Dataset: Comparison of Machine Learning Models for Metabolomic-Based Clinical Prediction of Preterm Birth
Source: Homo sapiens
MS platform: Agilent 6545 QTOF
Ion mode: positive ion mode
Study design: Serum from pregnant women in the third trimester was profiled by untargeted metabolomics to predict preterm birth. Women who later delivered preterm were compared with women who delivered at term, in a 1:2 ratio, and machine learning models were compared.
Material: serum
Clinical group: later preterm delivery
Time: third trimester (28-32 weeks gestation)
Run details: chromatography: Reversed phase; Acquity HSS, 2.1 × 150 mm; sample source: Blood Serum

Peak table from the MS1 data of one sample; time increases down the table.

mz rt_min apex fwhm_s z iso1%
483.275 4.74 1.2e3 15 2 52
783.444 4.74 6.5e2 13 - -
752.958 4.74 4.7e2 10 - -
314.809 4.75 8.4e2 5 - -
416.750 4.75 6.7e2 12 2 60
216.099 4.75 6.5e2 3 - -
383.130 4.76 3.1e3 4 1 17
592.345 4.76 1.0e3 7 1 40
238.143 4.76 8.2e2 3 - -
806.460 4.76 8.1e2 15 1 37
838.978 4.76 6.2e2 11 - -
343.135 4.76 6.2e2 4 - -
638.382 4.76 4.9e2 26 - -
810.504 4.76 4.4e2 12 - -
677.398 4.76 3.0e3 12 1 37
253.140 4.76 1.1e3 7 - -
427.741 4.76 6.7e2 15 - -
597.765 4.76 5.5e2 3 2 58
307.114 4.76 4.7e2 5 - -
753.453 4.76 4.4e2 11 - -
840.485 4.77 6.9e2 14 - -
361.147 4.77 6.3e2 4 - -
405.759 4.77 1.2e3 11 - -
642.871 4.77 7.0e2 11 2 80
917.527 4.77 6.7e2 15 - -
808.489 4.77 4.4e2 8 2 69
789.463 4.78 9.4e2 19 - -
201.112 4.78 5.1e2 8 - -
255.119 4.79 2.7e3 4 - -
251.175 4.79 2.0e3 3 1 14
239.089 4.79 1.8e3 4 - -
414.235 4.79 1.2e3 20 - -
886.512 4.79 1.2e3 14 - -
830.978 4.79 1.1e3 11 2 81
698.405 4.79 8.6e2 14 2 75
781.950 4.79 6.7e2 11 - -
126.593 4.79 6.1e2 3 - -
790.953 4.79 5.3e2 14 2 104
261.066 4.79 4.9e2 3 - -
424.732 4.79 4.8e2 13 - -
835.495 4.79 4.8e2 13 - -
121.088 4.79 8.8e2 3 - -
391.192 4.79 5.8e2 6 - -
839.481 4.80 1.4e3 12 - -
345.151 4.80 9.5e2 4 - -
685.357 4.80 6.1e2 5 - -
123.092 4.80 5.4e2 12 - -
837.985 4.80 5.1e2 23 2 154
267.156 4.80 4.6e2 5 - -
211.142 4.80 4.5e2 3 - -
886.010 4.80 9.8e2 11 1 72
666.269 4.80 9.8e2 3 2 63
655.278 4.80 7.7e2 3 2 82
449.837 4.80 6.2e2 3 - -
685.101 4.80 5.8e2 5 2 59
791.799 4.80 4.4e2 7 - -
251.125 4.81 2.3e3 10 1 12
895.516 4.81 1.0e3 12 2 55
406.260 4.81 6.3e2 13 - -
576.351 4.81 5.5e2 13 - -
790.457 4.81 5.3e2 19 - -
355.135 4.81 5.0e2 5 - -
161.058 4.81 5.0e2 3 - -
306.206 4.82 2.9e3 3 1 17
565.224 4.82 9.5e2 4 2 60
676.669 4.82 8.0e2 4 3 106
791.997 4.82 4.7e2 6 - -
839.982 4.82 1.1e3 11 - -
453.342 4.82 1.1e3 3 - -
576.214 4.82 7.5e2 3 2 70
203.065 4.82 6.0e2 6 - -
389.801 4.82 4.6e2 2 3 60
215.125 4.83 1.1e3 5 - -
942.546 4.83 9.8e2 14 - -
257.099 4.83 5.4e2 5 - -
613.339 4.83 1.4e3 3 1 29
580.345 4.83 1.2e3 7 1 38
951.050 4.83 9.7e2 11 - -
191.068 4.83 9.4e2 5 - -
95.086 4.83 8.4e2 4 - -
837.483 4.83 7.1e2 14 - -
845.489 4.83 5.7e2 22 - -
275.125 4.83 4.6e2 5 - -
318.164 4.84 1.1e3 4 - -
894.014 4.84 6.2e2 14 2 118
998.081 4.84 5.9e2 13 - -
917.027 4.84 5.5e2 15 - -
144.549 4.84 4.6e2 4 - -
137.060 4.84 6.9e2 3 - -
754.439 4.84 6.6e2 17 - -
455.261 4.84 6.5e2 4 - -
950.046 4.84 4.9e2 13 - -
233.114 4.84 4.8e2 6 - -
421.239 4.85 1.8e3 6 - -
109.101 4.85 1.2e3 8 - -
950.548 4.85 1.0e3 12 1 64
297.180 4.85 9.8e2 4 - -
172.133 4.85 2.9e3 7 - -
594.344 4.85 1.4e3 17 - -
941.544 4.85 1.1e3 14 2 79
247.055 4.85 5.5e2 8 - -
749.448 4.85 5.3e2 24 - -
973.063 4.85 4.7e2 16 - -
655.535 4.85 4.6e2 6 - -
155.107 4.85 4.4e2 10 - -
212.125 4.86 2.5e3 7 - -
957.572 4.86 2.5e3 17 1 56
788.466 4.86 1.6e3 15 - -
209.114 4.86 1.3e3 16 - -
461.293 4.86 1.0e3 13 2 69
225.109 4.87 2.6e3 7 1 13
691.413 4.87 6.8e2 22 - -
528.319 4.87 5.2e2 18 - -
844.490 4.87 5.0e2 34 - -
613.712 4.87 4.9e2 10 - -
887.517 4.87 4.8e2 27 - -
997.078 4.87 7.4e2 12 2 145
543.313 4.87 5.4e2 24 - -
195.148 4.87 5.2e2 4 - -
135.092 4.87 4.4e2 3 - -
472.284 4.88 7.2e2 12 2 70
949.547 4.88 6.0e2 19 - -
231.122 4.88 5.7e2 5 - -
948.549 4.88 5.4e2 21 - -
372.224 4.88 1.2e3 3 - -
753.939 4.88 6.6e2 13 1 64
650.879 4.88 5.5e2 17 - -
352.164 4.89 9.0e2 3 - -
317.156 4.89 8.1e2 9 - -
244.123 4.89 5.9e2 7 - -
846.987 4.89 5.2e2 16 - -
162.089 4.89 4.7e2 3 - -
254.108 4.89 4.6e2 4 - -
140.107 4.89 7.3e2 3 - -
527.817 4.89 6.2e2 16 - -
257.135 4.89 6.0e2 5 - -
315.138 4.89 5.8e2 5 - -
809.973 4.89 5.5e2 12 - -
893.018 4.89 5.3e2 18 - -
902.021 4.89 5.2e2 14 2 122
538.808 4.90 1.4e3 16 - -
227.088 4.90 4.5e2 14 - -
655.735 4.90 6.5e2 10 - -
182.087 4.90 6.3e2 8 - -
949.052 4.90 4.9e2 16 - -
958.056 4.90 4.7e2 14 - -
692.411 4.90 4.7e2 27 - -
239.125 4.91 2.1e3 4 1 14
703.413 4.91 9.8e2 12 1 53
594.844 4.91 9.3e2 16 - -
639.386 4.91 5.3e2 17 1 61
649.877 4.92 1.4e3 14 - -
900.529 4.92 8.4e2 18 1 66
865.005 4.92 6.0e2 12 1 63
517.328 4.92 6.0e2 13 - -
998.582 4.92 4.8e2 25 - -
693.409 4.92 4.4e2 21 - -
588.407 4.92 9.1e2 3 - -
539.313 4.92 8.9e2 17 - -
268.152 4.93 3.0e3 4 1 14
483.289 4.93 1.1e3 3 - -
182.190 4.93 7.8e2 3 - -
297.093 4.93 7.6e2 4 - -
340.177 4.93 1.1e3 3 2 33
516.826 4.93 8.5e2 12 - -
583.351 4.93 5.8e2 15 - -
199.094 4.94 2.2e3 3 - -
899.533 4.94 1.1e3 16 - -
865.506 4.94 7.7e2 11 - -
809.473 4.94 7.4e2 14 1 70
657.371 4.94 6.7e2 3 - -
387.161 4.94 5.3e2 3 - -
601.350 4.94 4.5e2 19 - -
650.381 4.94 1.3e3 15 - -
572.360 4.94 7.8e2 14 - -
921.541 4.94 5.0e2 17 1 65
178.086 4.94 5.0e2 3 - -
705.413 4.95 1.5e3 16 2 74
627.894 4.95 6.4e2 16 2 75
169.085 4.95 5.9e2 4 - -
595.346 4.95 5.2e2 20 - -
191.116 4.95 1.3e3 4 - -
327.140 4.96 7.5e2 9 - -
109.064 4.96 7.4e2 3 - -
803.479 4.96 4.8e2 21 - -
636.371 4.97 7.5e2 21 - -
706.414 4.97 7.0e2 18 - -
920.538 4.97 6.1e2 14 2 91
279.181 4.97 2.0e3 3 1 16
414.201 4.97 6.6e2 3 - -
657.384 4.97 5.0e2 9 - -
140.094 4.98 1.4e3 4 - -
572.862 4.98 5.1e2 16 - -
121.088 4.98 5.0e2 3 - -
213.146 4.98 1.1e3 3 - -
465.265 4.98 1.0e3 6 - -
566.331 4.98 6.2e2 4 - -
712.418 4.98 5.8e2 20 2 66
683.425 4.98 5.0e2 15 - -
165.089 4.99 9.9e2 4 - -
281.099 4.99 7.9e2 5 - -
638.885 4.99 5.1e2 17 - -
211.131 5.00 6.0e2 6 - -
213.110 5.00 4.8e2 5 - -
231.122 5.00 1.7e3 3 - -
196.095 5.00 8.0e2 4 - -
814.481 5.00 7.2e2 15 - -
824.480 5.00 4.9e2 26 - -
761.448 5.01 1.4e3 14 - -
164.557 5.01 8.8e2 3 - -
858.505 5.01 5.6e2 23 - -
694.416 5.01 5.1e2 18 2 66
816.480 5.02 1.7e3 14 1 54
175.073 5.02 1.1e3 4 - -
372.224 5.02 7.4e2 3 - -
528.278 5.02 5.1e2 3 2 64
654.382 5.02 5.1e2 38 - -
872.013 5.03 1.3e3 13 2 128
760.945 5.03 1.3e3 15 1 52
362.190 5.03 9.6e2 3 - -
823.485 5.03 5.8e2 20 - -
105.033 5.03 5.5e2 4 - -
750.451 5.03 5.2e2 17 - -
219.063 5.03 4.4e2 3 - -
816.980 5.04 1.4e3 13 2 65
279.120 5.04 1.0e3 4 - -
747.439 5.04 6.2e2 18 - -
125.541 5.04 5.9e2 5 - -
171.101 5.04 4.7e2 10 - -
167.038 5.04 4.4e2 2 - -
235.093 5.04 1.5e3 4 - -
153.091 5.04 1.5e3 4 - -
767.952 5.04 5.1e2 17 2 124
762.448 5.04 4.7e2 21 - -
111.080 5.05 2.4e3 3 - -
257.099 5.05 5.7e2 4 - -
181.084 5.05 1.5e3 3 - -
114.092 5.05 1.1e3 3 - -
255.120 5.06 2.9e3 3 1 11
361.182 5.06 6.2e2 8 - -
935.549 5.06 4.7e2 24 - -
927.548 5.06 1.4e3 13 - -
244.108 5.06 4.6e2 3 - -
802.479 5.07 6.0e2 23 - -
925.546 5.07 5.4e2 24 1 71
241.104 5.08 2.1e3 3 - -
221.115 5.08 1.4e3 5 - -
401.177 5.08 1.3e3 4 - -
219.099 5.08 5.7e2 7 - -
257.171 5.08 5.4e2 3 - -
177.089 5.09 2.0e3 4 - -
83.086 5.09 5.9e2 5 - -
255.206 5.09 4.9e2 4 - -
991.580 5.09 4.4e2 27 - -
124.557 5.09 2.8e3 7 - -
150.090 5.09 1.6e3 12 - -
928.048 5.09 1.4e3 12 2 62
167.594 5.09 6.6e2 4 - -
984.581 5.09 5.5e2 18 - -
359.166 5.09 5.3e2 4 - -
251.185 5.10 1.9e3 5 - -
983.080 5.10 1.1e3 13 1 75
392.232 5.10 7.2e2 7 - -
509.291 5.10 6.8e2 5 - -
823.987 5.10 5.3e2 18 - -
969.571 5.10 4.4e2 23 - -
212.059 5.10 1.8e3 6 - -
104.044 5.10 1.6e3 7 - -
879.019 5.10 5.1e2 15 - -
199.131 5.10 5.0e2 4 - -
335.136 5.11 1.3e3 5 - -
189.089 5.11 1.9e3 3 - -
145.070 5.11 1.2e3 6 - -
384.203 5.11 7.2e2 4 - -
125.096 5.11 6.0e2 3 - -
213.146 5.12 5.4e2 3 - -
259.151 5.12 4.6e2 3 - -
233.114 5.12 4.5e2 6 - -
207.063 5.13 2.7e3 4 1 19
983.582 5.13 1.3e3 13 - -
287.146 5.13 1.3e3 12 - -
483.292 5.14 1.1e3 3 - -
232.985 5.14 5.8e2 7 - -
934.552 5.14 5.6e2 18 - -
594.360 5.15 8.1e2 4 1 31
990.586 5.15 5.6e2 19 - -
913.543 5.15 4.5e2 23 - -
109.101 5.16 8.5e2 3 - -
935.055 5.16 5.4e2 17 - -
247.093 5.17 6.5e2 7 - -
163.549 5.17 7.0e2 3 - -
879.521 5.17 5.4e2 19 - -
237.157 5.17 5.1e2 4 - -
157.134 5.18 5.6e2 3 - -
313.125 5.19 3.1e3 4 1 12
291.111 5.19 3.0e3 11 - -
406.215 5.19 5.9e2 5 - -
131.085 5.20 8.0e2 3 - -
164.104 5.20 2.6e3 3 - -
240.121 5.20 2.4e3 3 - -
267.156 5.21 1.4e3 3 - -
224.126 5.21 1.2e3 3 - -
405.208 5.21 5.8e2 9 - -
608.375 5.21 4.8e2 3 - -
107.513 5.21 9.8e2 4 - -
279.120 5.21 8.7e2 6 - -
128.027 5.21 5.4e2 3 - -
188.084 5.21 4.7e2 2 - -
435.255 5.22 3.2e3 6 1 19
135.044 5.22 1.4e3 4 - -
263.125 5.22 6.0e2 4 - -
317.193 5.22 2.7e3 9 1 15
208.131 5.23 1.6e3 3 - -
167.107 5.24 5.5e2 11 - -
172.073 5.24 4.5e2 3 - -
217.107 5.24 1.3e3 3 - -
194.117 5.24 6.1e2 4 - -
255.120 5.25 2.6e3 8 - -
207.159 5.25 2.0e3 11 - -
130.122 5.26 9.4e2 4 - -
728.749 5.26 8.9e2 4 2 75
403.192 5.26 6.3e2 4 - -
725.743 5.26 5.8e2 4 2 57
491.490 5.26 5.5e2 4 3 68
243.120 5.26 3.1e3 5 - -
283.114 5.26 2.5e3 4 1 13
731.757 5.26 9.3e2 4 2 84
739.739 5.26 5.8e2 4 - -
123.057 5.27 1.6e3 10 - -
711.277 5.27 6.0e2 5 - -
736.732 5.27 5.9e2 5 2 67
428.230 5.27 4.7e2 3 - -
386.240 5.29 7.7e2 5 - -
497.308 5.29 6.4e2 8 - -
383.202 5.29 9.0e2 4 - -
227.088 5.29 8.7e2 4 - -
321.130 5.30 2.1e3 7 1 18
353.120 5.30 2.2e3 3 1 16
210.146 5.30 7.5e2 3 - -
223.073 5.31 4.5e2 6 - -
429.172 5.31 3.3e3 7 1 15
295.151 5.31 8.2e2 11 - -
337.125 5.31 5.6e2 3 - -
287.125 5.32 5.4e2 4 - -
355.134 5.32 4.5e2 5 - -
327.140 5.32 1.5e3 4 - -
450.242 5.34 6.1e2 4 - -
223.094 5.34 1.3e3 8 - -
479.281 5.35 1.9e3 7 1 19
231.022 5.35 1.0e3 3 - -
186.149 5.35 7.0e2 3 - -
167.107 5.35 5.2e2 4 - -
449.234 5.35 4.9e2 7 - -
171.049 5.36 8.3e2 3 - -
265.104 5.37 8.4e2 6 - -
275.087 5.37 5.0e2 6 - -
215.065 5.38 1.4e3 10 - -
153.091 5.38 6.8e2 12 - -
447.218 5.39 8.3e2 3 - -
209.049 5.39 6.3e2 8 - -
125.541 5.40 8.4e2 7 - -
218.211 5.40 1.8e3 3 - -
197.117 5.40 1.2e3 4 - -
208.169 5.40 4.5e2 3 - -
331.171 5.41 4.4e2 12 - -
630.741 5.42 5.1e2 3 2 71
619.750 5.43 8.5e2 4 2 83
638.723 5.43 8.4e2 4 2 77
125.096 5.43 5.5e2 12 - -
369.151 5.43 1.9e3 3 - -
211.094 5.43 1.9e3 4 - -
523.307 5.43 1.1e3 7 1 33
197.079 5.43 6.3e2 4 - -
210.118 5.43 4.5e2 4 - -
237.110 5.44 1.5e3 6 - -
101.043 5.45 8.8e2 3 - -
247.086 5.45 1.1e3 3 - -
107.070 5.45 6.6e2 3 - -
145.017 5.45 6.2e2 3 - -
121.557 5.45 5.3e2 4 - -
221.078 5.46 6.5e2 4 - -
279.120 5.47 1.0e3 9 - -
359.007 5.47 8.0e2 3 - -
223.169 5.47 6.0e2 4 - -
183.063 5.47 4.7e2 3 - -
312.177 5.48 9.8e2 3 - -
386.240 5.48 5.1e2 3 - -
241.204 5.48 4.4e2 3 - -
191.068 5.50 2.3e3 5 - -
123.081 5.50 8.5e2 4 - -
608.376 5.50 5.3e2 4 - -
309.166 5.50 1.1e3 7 - -
282.206 5.50 6.5e2 5 - -
273.169 5.51 1.2e3 4 - -
134.547 5.51 1.4e3 4 - -
233.076 5.51 9.9e2 4 - -
227.059 5.51 9.5e2 4 - -
139.007 5.51 5.5e2 3 - -
255.157 5.51 4.5e2 4 - -
227.125 5.52 1.8e3 4 - -
